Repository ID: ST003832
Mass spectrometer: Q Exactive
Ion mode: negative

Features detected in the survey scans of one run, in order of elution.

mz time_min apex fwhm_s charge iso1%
159.015 6.66 7.3e4 47 - -
130.993 6.66 4.2e4 9 - -
809.129 6.68 9.5e4 41 - -
407.047 6.68 5.5e4 17 - -
621.077 6.70 4.9e4 32 - -
591.065 6.71 1.1e5 59 - -
173.018 6.73 5.6e4 8 - -
236.005 6.76 1.7e5 60 - -
191.029 6.76 1.1e5 18 - -
129.025 6.76 1.0e5 30 - -
173.002 6.76 5.2e4 9 - -
352.070 6.76 5.0e4 20 - -
147.947 6.78 1.2e5 72 - -
255.000 6.78 7.4e4 24 - -
258.062 6.78 5.9e4 12 - -
609.077 6.78 5.7e4 46 - -
129.026 6.78 5.6e4 9 - -
171.067 6.78 5.5e4 11 - -
411.043 6.78 5.3e4 14 - -
250.146 6.78 5.1e4 5 - -
190.008 6.78 4.8e4 8 - -
308.052 6.78 4.3e4 12 - -
599.022 6.80 8.7e4 6 - -
129.015 6.81 1.2e5 11 - -
808.131 6.81 5.3e4 24 - -
334.047 6.83 3.1e5 56 - -
155.002 6.83 2.0e5 88 - -
270.102 6.83 1.5e5 88 - -
334.060 6.83 1.2e5 29 - -
317.033 6.83 1.0e5 39 - -
379.069 6.83 9.0e4 21 - -
391.054 6.83 6.3e4 11 - -
172.958 6.83 4.5e4 23 - -
332.063 6.83 4.3e4 5 - -
134.046 6.86 1.6e5 23 - -
208.047 6.86 4.8e4 17 - -
306.065 6.88 1.4e5 14 - -
116.072 6.88 5.6e5 9 - -
307.049 6.88 2.8e5 30 - -
209.067 6.88 6.1e4 50 - -
149.945 6.88 5.5e4 42 - -
380.065 6.90 2.7e5 48 1 16
191.013 6.91 9.7e4 6 - -
163.018 6.91 7.7e4 15 - -
274.057 6.91 7.2e4 3 - -
211.035 6.91 5.1e4 9 - -
174.041 6.91 4.9e4 6 - -
310.051 6.91 4.3e4 20 - -
128.982 6.93 5.5e4 6 - -
125.900 6.96 5.0e4 9 - -
266.999 6.96 4.7e4 39 - -
72.993 6.98 5.9e5 5 - -
623.093 6.98 8.1e4 57 - -
157.087 6.98 7.1e4 54 - -
191.090 6.98 5.4e4 8 - -
211.023 6.98 4.6e4 24 - -
292.032 7.00 3.7e5 21 - -
100.004 7.01 6.1e5 25 - -
83.014 7.01 4.2e5 27 - -
141.017 7.01 1.6e5 32 - -
390.073 7.01 1.2e5 29 - -
129.015 7.01 8.4e4 27 - -
203.024 7.01 8.2e4 15 - -
181.012 7.01 7.9e4 75 - -
121.082 7.01 6.0e4 15 - -
143.072 7.01 5.7e4 38 - -
173.002 7.01 5.6e4 6 - -
233.019 7.01 4.8e4 8 - -
327.058 7.03 1.1e5 24 - -
117.075 7.03 5.9e4 17 - -
169.099 7.03 5.6e4 25 - -
160.062 7.03 5.1e4 27 - -
246.026 7.03 4.6e4 7 - -
343.053 7.05 1.5e5 18 - -
363.058 7.05 4.2e4 10 - -
373.064 7.06 2.1e5 26 - -
687.110 7.06 4.2e4 16 - -
125.901 7.08 6.3e4 7 - -
217.084 7.08 5.5e4 15 - -
551.106 7.08 5.4e4 18 - -
306.052 7.10 6.9e4 24 - -
309.047 7.11 4.0e5 27 - -
307.068 7.11 1.7e5 16 - -
302.053 7.11 1.5e5 12 - -
357.057 7.11 1.4e5 24 - -
354.069 7.11 9.4e4 21 - -
669.097 7.11 9.0e4 20 1 45
163.081 7.11 6.2e4 13 - -
129.059 7.11 4.8e4 6 - -
191.092 7.11 4.8e4 6 - -
217.004 7.11 4.5e4 10 - -
132.982 7.11 4.5e4 16 - -
182.994 7.11 4.4e4 23 - -
320.063 7.13 2.5e5 10 - -
459.057 7.13 6.9e4 22 - -
425.076 7.13 5.4e4 12 - -
499.095 7.13 4.4e4 18 - -
855.137 7.13 2.4e5 13 1 33
231.052 7.13 1.6e5 19 - -
933.166 7.13 8.6e4 10 - -
